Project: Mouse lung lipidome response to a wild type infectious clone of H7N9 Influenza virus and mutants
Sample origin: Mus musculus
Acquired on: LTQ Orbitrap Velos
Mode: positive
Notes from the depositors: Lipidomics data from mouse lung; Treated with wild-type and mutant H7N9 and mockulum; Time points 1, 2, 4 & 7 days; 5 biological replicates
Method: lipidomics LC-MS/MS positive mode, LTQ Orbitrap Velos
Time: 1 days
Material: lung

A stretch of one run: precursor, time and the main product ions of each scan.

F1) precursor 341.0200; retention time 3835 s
81.0562 23
95.1271 28
109.1066 42
123.1550 25
125.1427 9
137.0961 21
215.2645 11
265.2991 11
267.2258 71
281.3262 43
285.2731 100
295.3388 12
299.3166 15
305.2893 16
322.3840 27
323.2314 39
325.0541 49
326.0004 28

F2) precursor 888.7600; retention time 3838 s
563.5975 12
573.5949 9
575.6145 26
587.5579 42
588.8738 9
589.5764 94
591.5543 41
601.5886 74
615.5435 17
617.5834 15
703.6379 8
705.6497 15
825.8759 13
829.6898 74
843.7290 100
853.8192 15
870.7126 20
871.8091 32

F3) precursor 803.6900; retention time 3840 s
184.0273 100
185.0083 22
186.0040 7
547.5704 4
549.5001 2
575.7213 3
653.2823 3
661.6766 5
662.7181 32
679.5248 3
743.5988 2
744.6600 3
747.3287 26
748.3043 9
759.5591 10
760.6056 10
784.8376 14
785.8772 26

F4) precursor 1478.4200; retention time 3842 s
602.5535 39
603.7611 28
718.7335 20
777.8116 28
797.4580 21
848.5238 30
858.5422 23
859.4888 32
861.7323 23
875.6705 67
877.6595 100
878.5286 78
1090.3574 31
1126.8701 23
1176.0164 22
1213.7064 21
1417.2606 21
1460.5029 67

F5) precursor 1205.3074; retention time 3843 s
269.0214 21
282.9673 47
325.0389 45
355.1142 74
356.1746 99
357.0623 54
372.1374 100
373.2474 34
429.1112 70
430.1791 77
431.1093 31
445.0742 43
446.1569 36
448.0122 19
503.3163 22
506.0669 25
947.1862 22
1189.3903 57

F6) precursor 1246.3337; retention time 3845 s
549.3389 54
563.6495 44
723.5057 67
730.0721 67
737.8243 52
785.5920 36
838.6866 36
860.9841 33
914.8613 37
989.7703 35
1030.8744 49
1106.7926 56
1127.7928 33
1130.1479 50
1159.8827 33
1186.0603 50
1228.9709 35
1237.6624 100

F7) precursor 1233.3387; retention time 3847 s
267.1627 30
371.1237 22
372.2546 17
429.0902 28
430.0394 34
504.2634 52
520.2689 38
537.6840 25
578.4313 19
760.5469 21
797.6660 28
942.6771 18
979.7264 20
1008.0374 47
1020.8990 61
1110.1377 23
1201.5192 24
1215.2723 100

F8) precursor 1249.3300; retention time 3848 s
503.1557 23
628.8856 16
734.6518 44
747.8922 39
928.9894 22
992.6179 20
993.4156 24
1036.9042 33
1082.1899 14
1092.0963 14
1109.0438 13
1117.3179 22
1133.3291 18
1135.1954 29
1188.9309 17
1231.1648 50
1232.0575 67
1249.3279 100

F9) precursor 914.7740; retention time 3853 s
95.0850 2
109.1007 1
146.9813 3
184.0716 2
335.2175 1
504.5115 2
597.1350 2
629.4713 1
657.5040 2
691.1808 2
731.5907 1
747.2440 3
765.3295 2
767.3592 2
783.3331 11
803.3027 1
839.4046 3
859.3649 100

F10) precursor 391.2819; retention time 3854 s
113.0976 31
148.9477 94
166.9846 22
233.1557 2
251.0717 2
260.3190 4
261.0941 17
279.0975 100
279.9137 2
289.1371 1
328.2967 2
331.2490 2
333.3552 1
346.2699 1
373.3778 9
374.1853 1

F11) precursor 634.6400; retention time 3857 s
95.0852 2
121.1007 2
252.2673 12
253.2707 12
254.2743 3
264.2675 85
265.2708 100
266.2740 27
268.2987 5
282.2779 23
283.2812 25
284.2843 6
368.3875 2
369.3903 4
370.3942 2
615.6238 4
616.6311 7
634.6389 4

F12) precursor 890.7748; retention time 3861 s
95.0847 4
100.1114 5
121.1005 3
124.9987 3
135.1164 4
146.9810 35
184.0721 100
207.9957 4
305.7908 3
317.2064 4
435.8809 3
551.4804 3
571.4735 3
577.5175 4
601.5187 5
652.5646 3
685.6104 13
707.5895 29

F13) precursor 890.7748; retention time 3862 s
571.5256 12
573.5015 12
575.5865 27
576.5633 13
577.5806 31
589.5391 21
591.5435 24
601.5645 19
603.6349 14
616.5796 14
617.5520 19
635.5186 14
707.7491 12
827.7964 100
831.6692 62
845.0284 15
845.7811 55
872.8049 26

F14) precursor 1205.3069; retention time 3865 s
270.2125 22
281.1157 51
283.0859 21
341.1689 69
342.0297 37
355.1615 81
356.1741 44
357.1920 66
371.1429 63
371.9886 24
373.1773 23
430.1746 47
431.2005 44
445.2700 100
446.0665 44
505.2845 23
1027.7084 27
1074.0093 32

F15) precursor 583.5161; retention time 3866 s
229.2405 14
267.2188 49
281.3142 18
285.3101 100
327.2686 37
337.3572 25
338.4120 34
486.6718 11
493.5136 13
507.4173 15
509.4161 14
523.4447 54
525.3861 16
537.5398 11
538.4754 20
541.6722 13
565.5215 100
566.5802 35

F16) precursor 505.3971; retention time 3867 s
137.1298 6
281.1903 20
282.1097 11
283.1425 28
375.3049 6
417.2115 28
445.4335 12
447.3198 6
459.3788 7
460.3196 22
461.3460 5
462.5458 5
469.4270 5
473.4779 6
477.6576 6
487.4970 100
488.4278 21
489.2659 7

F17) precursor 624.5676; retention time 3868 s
221.1471 9
269.3042 34
295.0571 9
337.3551 12
338.3095 11
369.2339 12
431.0223 13
537.1421 11
561.6588 27
564.5403 10
565.4852 15
566.5168 13
568.4442 39
578.6982 9
579.6128 25
589.7068 13
606.5789 100
607.5099 79

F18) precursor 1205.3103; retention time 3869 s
267.0252 28
268.0898 11
281.0872 27
325.1182 21
326.0720 26
341.1273 54
342.1948 18
355.1188 59
356.2062 19
371.2411 17
372.2380 8
429.2487 43
430.1577 21
445.2595 100
446.0977 26
503.1773 16
997.9143 8
1143.3867 10

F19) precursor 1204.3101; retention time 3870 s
251.0389 4
265.0132 5
266.9895 18
281.0406 28
325.0184 13
327.0966 4
341.0925 64
355.1515 100
371.1031 63
401.2057 5
429.0864 62
445.1819 87
503.3038 19
519.1172 8
938.8418 3
986.5505 3
1156.0951 4
1186.2404 9

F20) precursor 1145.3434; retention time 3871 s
266.9655 21
281.1044 28
341.1494 47
343.0969 20
355.1467 100
356.0814 40
357.2093 31
371.1526 55
372.0878 54
373.1546 36
429.0883 45
430.1974 27
431.1478 36
445.1819 69
446.2480 36
447.2247 28
519.2842 27
1111.2949 19

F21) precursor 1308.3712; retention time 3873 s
327.1327 9
355.1051 18
390.3431 9
429.2878 8
515.4413 5
536.4789 6
819.0195 9
909.0996 11
943.7709 7
999.7443 7
1051.1156 8
1191.5491 10
1231.3624 11
1249.0869 16
1250.0454 13
1260.3275 100
1274.3466 14
1279.9626 6

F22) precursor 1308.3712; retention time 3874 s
281.0629 17
355.0231 11
429.1444 44
503.1878 17
575.7529 11
672.0021 12
708.9851 10
815.8579 11
920.4071 15
955.9619 13
1068.1653 26
1087.6311 13
1178.2152 19
1234.2620 25
1251.5061 11
1259.3528 100
1290.0757 15
1291.3700 23

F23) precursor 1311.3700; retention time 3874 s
281.1125 11
354.9864 11
356.9822 10
429.2117 12
430.2692 14
446.2750 12
699.6216 15
815.8872 11
857.0227 13
895.8043 15
1023.0157 19
1101.7852 12
1172.0698 13
1251.3926 19
1261.7174 37
1262.4396 100
1276.4210 28
1293.2843 39

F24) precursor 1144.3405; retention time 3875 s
267.0126 20
267.9278 18
280.9942 41
325.0005 18
326.0344 25
341.0059 100
342.0851 30
355.0714 81
356.1178 54
371.0620 93
372.1179 54
429.1167 97
430.1089 66
445.2031 81
446.1661 85
503.2166 20
519.1891 27
520.2740 21

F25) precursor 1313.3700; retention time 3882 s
281.1229 20
284.2652 6
328.0590 9
329.7297 9
579.1663 7
692.9644 9
750.7183 7
754.7580 24
761.6852 13
838.8633 14
996.3243 7
1153.3041 9
1239.3101 11
1253.6036 15
1264.0015 100
1264.6405 35
1278.4841 35
1296.0636 8

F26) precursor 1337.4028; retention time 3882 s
281.0746 32
355.1242 38
373.1140 38
428.0162 15
429.2290 100
430.1497 47
431.0031 16
475.1536 14
503.3414 18
505.0955 62
575.5026 40
607.1010 18
1124.0989 21
1151.3995 19
1261.3813 63
1275.0706 35
1278.3306 29
1320.4628 31

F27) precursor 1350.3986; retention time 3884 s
534.9216 31
612.2949 35
666.5458 38
673.5455 64
917.8030 38
923.2269 24
929.0336 55
998.5962 62
1131.8524 53
1148.3539 66
1194.2839 60
1205.1946 100
1332.9171 95

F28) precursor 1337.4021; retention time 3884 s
326.1646 13
341.1335 33
355.1815 60
356.0283 44
370.1892 10
429.2002 100
430.2844 17
445.1757 26
503.1797 42
504.1255 24
578.2367 11
1133.8873 12
1260.4752 14
1274.3990 68
1278.2737 21
1301.1151 31
1306.1456 23
1320.4602 19

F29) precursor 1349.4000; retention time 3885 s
455.2390 20
745.6030 21
750.7211 23
771.6000 24
788.6329 22
839.8585 82
854.0430 45
981.3263 19
994.7483 27
1022.8250 93
1041.8887 24
1093.1505 19
1104.0432 50
1118.1639 27
1289.5428 100
1292.3208 35
1305.1499 44
1330.9733 41

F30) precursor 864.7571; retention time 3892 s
549.5645 12
550.5976 7
551.5577 11
563.4951 23
564.5031 9
565.5239 13
577.5887 19
590.5347 21
591.5759 42
592.5568 11
593.5892 15
618.6287 6
619.6514 13
681.6609 17
805.6575 100
819.6483 9
846.6573 6
847.7765 22

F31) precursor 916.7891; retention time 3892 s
573.4727 14
575.5381 40
589.5286 44
591.5278 28
601.5646 18
614.5648 23
615.5212 45
617.5505 60
635.5140 35
637.5441 26
851.5520 16
853.8120 55
857.6292 19
870.8884 22
871.8252 100
881.7952 30
898.8638 32
899.7930 23

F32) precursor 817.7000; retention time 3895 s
184.0159 100
184.9884 17
186.0802 4
676.7048 1
757.7201 2
758.6182 2
798.7831 12
799.8059 14

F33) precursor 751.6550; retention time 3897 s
364.2462 12
365.2549 11
390.3411 14
391.3249 8
552.5508 10
555.5070 8
593.5228 13
608.5861 33
610.5916 8
611.4926 30
626.8259 11
627.6559 100
649.6536 97
667.6558 24
677.6577 15
695.6266 34
706.6536 55
733.6202 63

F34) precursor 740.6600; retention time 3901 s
439.4516 18
440.4447 16
441.4671 18
459.4142 42
467.4779 10
513.5715 11
569.4760 25
597.5586 12
599.5940 81
606.7012 10
607.6653 15
625.6525 33
681.0565 27
681.6633 100
695.5159 45
697.6252 21
722.8796 50
723.7919 16

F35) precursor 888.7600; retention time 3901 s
561.5739 4
573.5656 15
575.5685 59
577.6259 9
587.5413 11
589.5546 100
590.5221 3
591.5704 62
601.5979 28
615.5813 43
617.5898 69
829.7609 5
843.1586 3
843.7762 26
853.8435 5
870.0704 2
871.1852 9
871.8259 62

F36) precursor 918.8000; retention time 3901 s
100.1115 8
131.8924 3
149.1207 3
184.0722 100
194.0648 4
292.9681 3
298.2835 4
317.2069 15
318.2085 5
327.6996 4
420.9625 3
501.7399 4
573.4846 6
581.4394 4
635.4589 6
636.4639 10
638.4774 12
828.5208 4

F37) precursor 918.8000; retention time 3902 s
573.5604 16
575.5689 16
577.5505 6
590.6268 1
591.6431 3
593.7593 2
599.5602 14
601.5720 16
603.6105 4
617.6621 3
619.5844 2
636.6288 2
638.6691 2
756.6334 1
837.8428 5
855.8304 100
873.8097 3
900.9463 14

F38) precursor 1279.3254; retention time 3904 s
266.9254 72
281.0530 39
341.1000 100
343.0233 27
355.1310 91
356.1363 45
357.3066 57
371.1131 50
372.2254 25
429.2288 25
430.1995 36
445.0715 29
445.9876 55
505.2164 35
521.5511 26
760.0363 31
848.0594 35
1262.1808 29

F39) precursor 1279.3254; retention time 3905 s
281.2799 33
285.0230 18
325.0237 29
325.9399 25
326.8076 31
341.0523 47
342.0606 35
355.1236 100
356.1389 76
371.1440 31
416.2455 24
429.1517 90
430.1926 67
445.1974 33
446.3290 46
503.1926 16
504.1449 33
520.2315 35

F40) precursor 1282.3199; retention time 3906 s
280.8855 29
343.2143 29
355.1414 100
356.0712 60
357.0670 62
372.0573 78
373.1214 42
430.1841 36
431.2170 59
432.1793 35
445.1869 69
446.2000 24
447.1235 75
448.0884 49
503.1708 32
521.0588 18
1022.2197 30
1264.1150 74

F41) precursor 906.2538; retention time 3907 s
149.0441 51
167.0546 12
221.0832 61
225.0417 41
239.0937 29
266.9975 5
281.0498 36
285.0082 35
299.0603 49
341.0163 56
344.9747 10
355.0682 100
359.0269 90
400.9829 15
415.0346 16
418.9931 8
429.0869 31
475.0023 4

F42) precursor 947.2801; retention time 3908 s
575.6460 5
590.4230 5
600.5831 7
643.1534 6
646.5920 12
647.6912 11
650.5847 6
665.7156 9
667.6024 10
691.5277 7
743.6464 7
777.6801 5
882.8274 7
883.8563 100
902.0010 10
928.8464 32
929.8105 13
930.8497 5

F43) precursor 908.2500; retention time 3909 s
149.0442 83
221.0833 87
225.0417 62
239.0937 46
281.0498 45
285.0084 41
299.0603 59
341.0162 57
342.0168 25
343.0147 28
355.0683 100
356.0690 51
357.0659 59
359.0269 91
360.0276 44
361.0246 53
429.0862 24
431.0846 21

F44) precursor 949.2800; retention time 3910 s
577.6884 29
629.7212 77
637.4688 45
643.6066 38
650.7346 100
665.6208 59
666.4967 38
692.5208 49
751.8295 51
763.4171 23
780.7294 26
785.9115 36
823.7349 26
838.7312 39
864.8046 29
871.0765 32
871.8300 49
932.5801 22

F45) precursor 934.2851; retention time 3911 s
429.1323 79
445.2624 24
578.6179 22
588.6146 27
631.6334 33
632.6080 78
633.3217 29
653.6949 36
795.4841 31
809.9310 48
832.7782 30
849.5964 25
850.5835 23
870.8345 100
871.8083 43
873.6571 30
915.9406 75
916.9481 68

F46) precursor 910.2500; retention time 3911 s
149.0441 94
221.0833 89
222.0836 35
223.0798 39
225.0419 52
285.0082 34
299.0602 44
301.0580 44
341.0166 34
343.0146 53
355.0685 67
356.0691 57
357.0663 100
358.0663 34
359.0281 69
360.0276 43
361.0244 87
431.0854 33

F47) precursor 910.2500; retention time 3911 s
281.0292 9
283.0402 12
341.0120 16
342.0165 17
342.9846 29
343.9872 10
355.1512 31
356.0815 30
357.0699 52
358.0882 16
359.0712 14
429.1003 47
430.1347 50
431.1071 100
432.0675 48
433.0844 44
505.0949 7
893.0920 15

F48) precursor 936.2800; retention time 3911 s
306.0608 33
407.7811 29
429.2240 29
431.1476 27
606.5840 48
653.7597 29
654.4952 46
655.6873 100
683.3879 43
755.7755 31
796.3678 24
837.8182 32
872.8955 28
878.5098 26
899.7894 64
901.0099 36
917.7717 89
918.8130 74

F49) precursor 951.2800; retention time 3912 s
292.0824 24
377.3005 24
427.2657 28
595.5803 40
605.7167 24
622.8571 29
667.6522 36
669.6650 48
695.8784 30
723.6208 23
831.6227 34
866.9053 38
872.4080 24
889.0995 24
894.0023 24
920.0492 48
933.0277 100
933.7874 39

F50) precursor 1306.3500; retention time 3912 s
281.2418 31
325.0934 28
341.1519 37
355.0798 35
428.9896 84
445.2107 85
699.5597 27
715.5127 27
855.6168 26
998.7980 25
1036.1912 38
1133.8947 38
1148.0604 28
1245.4150 27
1246.2439 36
1247.1688 53
1288.2029 100
1306.3522 72

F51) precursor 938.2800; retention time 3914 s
306.0222 100
306.9207 19
639.5868 14
640.6167 11
653.6354 11
654.5344 26
655.6325 9
657.6231 15
717.9869 8
777.8191 10
819.8976 19
835.9584 13
836.8459 10
877.6823 18
878.7667 38
902.6552 15
919.6536 88
920.8215 80

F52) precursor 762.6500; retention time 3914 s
95.0853 4
100.1118 7
109.1009 3
123.1164 2
127.1114 4
135.1164 3
184.0724 100
185.0762 2
237.2200 2
263.2359 5
265.2515 3
463.3766 32
465.3918 43
491.4074 23
519.4375 2
573.4851 16
575.5016 3
601.5164 26

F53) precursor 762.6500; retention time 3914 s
184.0344 26
463.4635 74
465.4148 83
466.1519 3
491.4815 59
493.5034 4
517.4986 3
519.5009 6
545.5308 5
547.5197 5
573.5654 59
575.5494 13
577.6283 3
601.5970 100
663.4807 6
727.6960 12
745.7312 87
762.6525 4

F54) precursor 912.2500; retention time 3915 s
283.0895 15
341.0429 14
343.0403 33
344.0588 20
345.0418 19
355.1211 21
356.0873 29
357.1040 59
358.0802 40
359.0963 33
429.1467 23
430.1527 40
431.1459 100
432.1269 84
433.1389 91
434.1143 37
435.1421 16
895.1498 16

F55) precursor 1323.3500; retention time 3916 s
325.0369 36
589.6361 29
720.5057 25
747.6488 40
771.6317 29
884.6748 35
935.7755 37
959.0457 30
971.2600 26
1116.8394 25
1120.3550 30
1125.1312 41
1133.6272 33
1142.0698 33
1224.6079 38
1305.1282 100
1306.2035 84
1310.7307 40

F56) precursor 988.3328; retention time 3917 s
572.9717 30
603.6736 45
684.6742 30
703.4818 22
735.6953 36
826.0398 31
826.7902 36
844.5493 25
869.8578 32
925.0192 36
927.9827 57
928.9919 27
929.8672 36
931.8995 100
932.8199 57
952.5878 49
969.9275 72
970.8950 40

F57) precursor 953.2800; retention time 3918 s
208.0385 20
299.2215 18
360.0318 30
649.6450 24
697.5676 19
699.7325 24
728.7488 19
789.7291 45
883.6232 25
891.8806 38
893.6515 100
894.7815 53
896.7333 27
916.8396 19
917.7594 27
921.8120 40
934.9467 66
935.8864 90

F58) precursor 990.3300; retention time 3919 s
602.6923 9
612.5906 7
629.7408 7
630.6954 100
632.7748 7
784.7468 7
787.7200 7
830.2087 12
843.9199 10
888.7039 12
916.2129 6
925.6296 9
926.9528 12
930.8368 13
944.9679 7
946.9718 12
972.0360 27
972.7814 65

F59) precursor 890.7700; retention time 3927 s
575.6072 42
577.5966 51
589.5320 74
590.5648 29
591.5588 100
592.5754 18
593.5984 28
602.6012 10
603.6964 43
616.5895 20
617.5820 99
619.6162 22
707.6888 9
827.8364 7
831.6917 33
845.7567 47
855.9299 13
873.7174 71

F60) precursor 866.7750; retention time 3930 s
95.0850 1
104.1069 2
124.9992 2
146.9808 2
184.0721 100
207.9957 2
274.2134 2
547.4611 1
575.4958 2
577.5241 2
610.4794 1
611.4472 1

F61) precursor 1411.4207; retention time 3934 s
621.4830 100
789.4939 86
853.9611 40
898.7822 96
1357.1328 68
1365.0226 84

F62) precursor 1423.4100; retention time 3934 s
550.7869 42
578.6640 29
586.4536 25
846.1823 30
847.6235 46
848.5996 64
849.5951 56
876.4969 40
979.0435 30
1142.7426 36
1223.4011 35
1282.0566 24
1361.5022 53
1363.1807 22
1366.0830 21
1393.0742 60
1405.1617 100
1405.8082 46

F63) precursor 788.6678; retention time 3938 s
184.0002 39
184.9898 5
489.4463 11
490.4712 16
491.4860 21
492.4683 29
493.4749 7
494.5270 9
518.5106 6
574.5489 5
599.5950 12
600.5791 32
601.5774 6
602.5930 17
648.7294 6
754.7642 11
771.7722 17
772.7322 100

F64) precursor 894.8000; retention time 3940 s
317.1913 4
549.5842 50
551.5880 33
574.9985 3
575.6245 82
576.6230 3
577.6060 100
593.5627 6
603.6558 3
611.5806 6
612.5449 3
613.5487 6
637.5906 6
638.5790 4
639.6265 5
831.8450 34
849.8835 3
876.8877 6

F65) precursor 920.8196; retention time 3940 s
184.0722 100
303.2306 12
305.2462 13
306.2469 5
317.2079 32
318.2112 17
319.2238 21
320.2280 12
321.2388 5
575.4882 5
577.5176 9
601.5180 7
616.4968 6
637.4777 25
638.4784 64
639.4940 9
640.4963 23
664.4939 9

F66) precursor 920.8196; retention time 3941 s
573.6638 4
575.5933 77
577.5931 43
593.6793 3
601.5982 79
602.5417 3
603.6193 37
619.6746 4
637.5184 4
638.5551 9
639.6017 3
640.6804 4
835.8323 4
838.7891 4
839.8353 10
857.8484 100
902.9937 13
920.8312 78

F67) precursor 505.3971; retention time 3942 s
223.1769 7
255.2052 7
281.0557 46
282.0670 26
283.0276 60
343.1008 10
416.1687 9
417.1503 27
431.4124 9
445.3951 11
447.2690 20
449.4890 7
460.3973 26
469.5676 11
486.6516 9
487.4809 100
488.4453 19
489.2069 7

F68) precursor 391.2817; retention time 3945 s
71.0934 12
113.0789 30
148.9960 96
166.9787 21
233.1428 1
247.1922 1
261.0559 20
279.1616 100
279.8946 2
289.2203 2
333.3039 1
346.1985 1
355.3316 1
373.3900 7
374.3086 2

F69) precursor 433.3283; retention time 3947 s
85.1099 34
99.1280 15
127.0655 56
141.0554 63
148.9758 19
210.9055 3
275.0924 100
287.9637 7
289.1204 85
293.1353 29
307.2224 27
318.9946 4
320.9602 39
322.8945 30
345.1107 5
388.2782 3
415.3296 15
416.3214 5

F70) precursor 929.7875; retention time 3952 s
602.6307 12
603.4547 12
630.4708 36
631.4410 63
645.5332 9
647.6243 21
783.7954 11
810.7732 16
869.7402 69
870.6783 42
871.9084 56
884.0938 10
884.9059 17
886.6122 9
893.7268 30
897.8873 21
911.8802 100
912.7521 34

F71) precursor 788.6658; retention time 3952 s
184.0048 100
185.0166 7
489.4429 36
491.4378 29
493.4494 14
515.4719 9
517.4603 10
547.5010 17
549.5172 17
573.5505 22
575.5599 11
599.5701 9
601.5599 90
603.5966 10
647.7013 22
753.6727 11
770.7537 16
771.7146 74

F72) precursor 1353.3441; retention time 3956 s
324.9822 16
327.2838 9
339.0386 8
341.1191 18
341.9980 16
354.9785 100
356.0933 17
371.0825 36
372.0367 20
429.1531 64
430.0808 24
445.1682 16
446.1082 13
503.1584 18
504.0369 12
741.9143 8
1295.3641 9
1335.3148 18

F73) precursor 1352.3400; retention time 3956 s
280.9945 9
324.9636 24
327.0909 8
341.0668 61
355.0432 100
355.8922 8
371.0541 59
429.0644 57
445.1145 71
503.2724 23
504.1134 12
519.1297 16
651.2281 7
919.8369 7
1264.2585 7
1292.2666 10
1316.8143 7
1334.3428 17

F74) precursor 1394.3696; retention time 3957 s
573.5366 38
615.7548 49
692.6792 47
869.0140 19
971.9064 63
1081.2783 41
1139.0446 73
1153.0981 74
1176.1063 78
1234.9980 68
1307.3811 31
1319.1925 24
1333.3116 68
1336.0459 57
1365.1075 61
1377.3181 100
